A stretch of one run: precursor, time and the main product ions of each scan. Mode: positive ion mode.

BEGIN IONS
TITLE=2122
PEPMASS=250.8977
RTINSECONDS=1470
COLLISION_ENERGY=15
149.9089 100
178.9094 96
134.9192 85
212.9234 79
189.8911 64
200.9277 53
192.9773 51
132.9023 49
160.8810 49
208.0979 49
134.9088 47
133.9097 47
166.9185 47
173.8755 45
176.8946 40
180.0936 40
119.0363 40
201.9211 34
150.9088 32
151.9200 32
195.8384 30
206.1839 30
END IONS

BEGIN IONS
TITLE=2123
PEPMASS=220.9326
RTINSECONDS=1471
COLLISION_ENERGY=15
133.9122 100
132.9025 52
150.9168 34
132.9072 29
196.9180 25
151.9236 24
133.9167 24
156.9264 24
166.0707 24
190.0779 21
131.8994 20
149.0257 18
134.9035 16
146.9205 16
162.0794 16
209.0783 16
150.9135 15
END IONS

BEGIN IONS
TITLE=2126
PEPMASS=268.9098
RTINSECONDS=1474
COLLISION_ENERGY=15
228.8888 100
118.9791 91
164.9050 74
171.8639 74
210.9291 63
233.8603 62
132.9058 54
213.0095 54
210.8829 49
222.8761 49
209.8715 49
148.9109 48
191.8780 46
182.9431 45
165.8845 42
198.9313 42
240.9281 42
191.8903 37
122.9958 35
228.8843 35
232.8988 34
252.1025 32
END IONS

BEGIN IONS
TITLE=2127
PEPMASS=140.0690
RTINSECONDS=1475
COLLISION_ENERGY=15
140.0672 100
END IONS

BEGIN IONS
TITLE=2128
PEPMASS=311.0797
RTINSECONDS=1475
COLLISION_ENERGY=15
209.8708 100
227.8832 26
210.8726 20
250.9038 13
227.8893 13
250.8974 12
212.8661 10
251.8994 9
181.2194 9
231.8625 8
212.8857 7
210.8781 7
187.8307 7
237.8644 6
114.9538 6
164.9354 6
193.8728 6
190.9346 5
146.0551 5
242.9330 5
122.9539 5
252.8384 5
END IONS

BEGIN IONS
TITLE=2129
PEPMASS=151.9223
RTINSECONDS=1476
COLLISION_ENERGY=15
113.9626 100
END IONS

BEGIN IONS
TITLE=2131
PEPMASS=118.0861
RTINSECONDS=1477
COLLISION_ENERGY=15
104.5284 100
112.7781 83
END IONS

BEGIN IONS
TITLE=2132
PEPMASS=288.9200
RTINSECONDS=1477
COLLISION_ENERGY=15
210.8801 100
252.8964 61
144.8688 60
231.8695 59
212.8809 56
192.8716 55
229.8700 52
248.9213 50
227.0753 48
280.2924 42
151.8412 39
211.7955 39
218.8791 39
148.0906 38
211.8685 38
132.9072 35
243.8309 35
199.8292 33
172.8624 32
270.9099 32
125.8737 30
208.8812 29
END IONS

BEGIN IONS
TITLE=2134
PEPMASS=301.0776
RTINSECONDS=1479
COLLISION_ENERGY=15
209.8744 100
225.8288 32
220.2346 30
255.8759 28
116.9300 26
250.9003 25
190.8591 24
212.8422 24
227.8862 23
230.0707 22
266.8782 22
177.8896 21
219.8812 21
211.1004 20
209.0306 20
252.8573 20
280.8524 20
232.8828 19
240.8806 19
244.8443 19
170.8653 18
128.8725 18
END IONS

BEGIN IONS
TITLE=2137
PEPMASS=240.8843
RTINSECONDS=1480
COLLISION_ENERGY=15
156.8882 100
169.8850 88
124.9373 65
167.9180 61
151.8762 59
132.9051 57
143.8940 53
190.9314 51
151.9187 50
141.9221 47
151.9232 43
172.8652 39
194.9211 37
168.9282 35
181.9173 35
137.8778 31
224.0693 31
152.9143 29
174.0161 29
END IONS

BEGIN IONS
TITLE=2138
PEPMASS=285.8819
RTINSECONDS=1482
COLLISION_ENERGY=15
209.8733 100
227.8855 40
229.8767 39
172.8625 20
210.8720 18
211.8671 15
229.8701 14
118.9642 12
229.8831 11
243.9022 11
243.1723 11
192.8541 10
268.9118 9
192.8728 9
210.8841 9
184.9038 8
232.8444 8
250.8955 8
112.9237 8
136.0590 8
226.8939 8
166.9372 8
END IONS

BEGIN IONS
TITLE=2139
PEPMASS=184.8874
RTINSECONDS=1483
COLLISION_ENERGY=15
120.9529 100
154.0672 76
104.9579 74
156.9636 46
122.9717 45
132.9025 39
149.9051 36
149.9096 35
114.9179 33
END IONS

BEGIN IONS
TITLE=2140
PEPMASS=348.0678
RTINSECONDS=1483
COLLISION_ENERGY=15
249.8349 100
204.8381 89
136.0620 67
226.8327 61
204.8330 61
249.0066 57
288.8420 56
154.8950 53
171.8582 51
272.8600 51
319.8524 50
287.8504 47
266.8248 42
238.8700 41
132.9001 40
258.8561 40
273.8533 39
315.9052 39
215.9195 37
265.8332 37
294.8726 36
289.8381 34
END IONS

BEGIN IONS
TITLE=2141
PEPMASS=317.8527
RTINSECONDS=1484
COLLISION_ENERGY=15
116.9316 100
198.8334 88
213.8761 62
247.8474 62
139.0286 52
113.8691 50
134.9386 50
232.8262 48
136.0606 45
150.9152 45
286.7879 45
154.0403 41
195.8372 40
110.9766 38
272.8920 38
209.8710 36
210.8339 36
190.8766 34
274.8343 31
159.8915 30
234.0320 29
164.8724 28
END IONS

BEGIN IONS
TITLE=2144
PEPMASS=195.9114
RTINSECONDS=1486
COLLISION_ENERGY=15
138.9668 100
138.9523 50
103.0003 35
138.9152 33
156.9618 31
134.9436 29
138.9555 26
121.0747 22
156.8906 20
168.0761 20
122.9511 18
130.9096 17
132.9009 17
END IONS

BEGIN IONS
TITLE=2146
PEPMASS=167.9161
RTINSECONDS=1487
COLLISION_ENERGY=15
151.9711 100
116.9318 93
END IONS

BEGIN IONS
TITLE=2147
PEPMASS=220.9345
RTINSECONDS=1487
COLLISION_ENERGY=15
133.9066 100
151.9223 88
133.9151 72
132.9032 51
134.9614 43
191.0040 41
131.9176 39
142.1669 39
219.1076 34
132.9097 33
121.0646 32
162.0403 31
207.0274 31
134.9233 28
163.2136 27
206.8701 26
111.8920 25
178.0806 25
133.1773 25
150.9161 21
168.9207 21
END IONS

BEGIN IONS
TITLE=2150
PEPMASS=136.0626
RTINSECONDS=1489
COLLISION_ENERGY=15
120.0399 100
END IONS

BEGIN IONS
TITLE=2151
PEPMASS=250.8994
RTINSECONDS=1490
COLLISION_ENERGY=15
149.9061 100
187.0157 55
134.9199 40
196.9210 39
233.1501 39
152.9169 38
132.9038 34
171.0978 34
139.9888 32
151.9263 32
172.8624 29
204.9702 24
115.9878 23
133.9119 23
158.8898 23
160.9073 23
156.8933 22
139.8648 22
212.0435 21
116.9196 18
129.9029 18
169.9314 18
END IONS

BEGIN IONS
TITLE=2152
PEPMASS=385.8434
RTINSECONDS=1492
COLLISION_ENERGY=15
295.8389 100
256.7679 90
256.8487 71
211.8633 60
254.8487 58
371.8065 56
249.9764 48
292.8486 47
341.8306 47
173.8321 45
144.9373 43
311.8013 42
306.0690 40
298.8026 38
266.8059 37
180.8930 37
247.7296 37
322.8750 37
194.8288 35
249.8462 35
293.8257 35
317.7672 35
END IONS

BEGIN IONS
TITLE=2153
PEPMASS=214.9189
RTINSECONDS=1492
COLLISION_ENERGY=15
140.9188 100
116.9127 74
118.9291 65
132.9756 56
102.9521 54
157.8983 52
136.9024 35
133.9122 33
156.8893 30
112.9223 28
150.9178 28
198.1294 28
END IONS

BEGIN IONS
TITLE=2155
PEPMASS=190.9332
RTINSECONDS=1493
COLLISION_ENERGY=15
132.9045 100
107.0496 34
134.8954 30
173.9301 20
130.9266 17
152.9037 14
168.9266 14
108.0520 13
108.9399 12
139.9035 11
122.9708 11
120.0783 10
149.9079 10
152.9122 9
151.9085 8
155.9923 8
150.9161 7
154.8296 7
134.8865 7
END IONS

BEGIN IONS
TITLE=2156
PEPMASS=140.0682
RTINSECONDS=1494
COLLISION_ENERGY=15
122.3463 100
108.2685 55
140.0678 42
END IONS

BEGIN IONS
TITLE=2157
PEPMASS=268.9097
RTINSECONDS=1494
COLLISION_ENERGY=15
210.8789 100
210.8837 65
192.8687 61
246.9048 55
209.9321 51
250.9174 42
173.0926 35
211.8698 31
203.8802 29
134.9107 28
206.8984 28
207.8803 28
236.8611 28
252.8608 28
162.9208 27
193.8722 25
187.8592 24
232.8653 23
152.9031 23
221.9524 22
233.8628 22
204.9020 21
END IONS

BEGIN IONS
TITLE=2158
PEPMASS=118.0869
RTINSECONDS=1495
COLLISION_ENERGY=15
118.0880 100
END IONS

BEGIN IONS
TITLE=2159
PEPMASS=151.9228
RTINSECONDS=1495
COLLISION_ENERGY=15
116.9282 100
113.9630 75
106.0013 64
134.9052 54
END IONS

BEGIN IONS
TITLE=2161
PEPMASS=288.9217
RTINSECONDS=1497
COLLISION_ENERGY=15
211.8716 100
209.8702 80
156.8886 72
210.8813 71
249.8442 44
171.8998 39
230.8852 37
211.9015 36
129.9038 32
184.8849 32
140.9214 30
232.8619 30
235.8995 29
215.0253 28
216.1939 28
190.8545 26
229.8908 26
239.8746 26
129.8828 25
157.8704 24
211.8886 24
129.8888 24
END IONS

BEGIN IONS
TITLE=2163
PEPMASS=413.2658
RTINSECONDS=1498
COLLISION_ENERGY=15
265.8077 100
189.9886 80
211.7727 60
265.8150 50
293.8340 48
204.9611 42
204.8363 41
189.8032 36
245.7899 36
260.7725 36
357.7975 36
322.7690 35
311.7842 32
200.8818 31
339.8393 31
356.7694 31
334.8219 29
364.8960 29
413.2648 29
289.7894 28
300.8008 28
344.8117 28
END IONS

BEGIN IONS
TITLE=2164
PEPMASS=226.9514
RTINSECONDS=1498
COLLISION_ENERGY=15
149.9063 100
150.9141 85
172.9199 41
209.9336 40
167.9192 35
139.8881 34
148.9249 32
132.9029 28
185.9243 28
136.9311 27
124.9027 24
133.9161 21
114.9879 18
156.8879 18
141.8866 17
147.9082 17
134.9043 16
157.8860 16
128.0893 16
176.9620 15
202.0781 15
132.9073 12
END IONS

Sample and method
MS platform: Waters SYNAPT G2-S
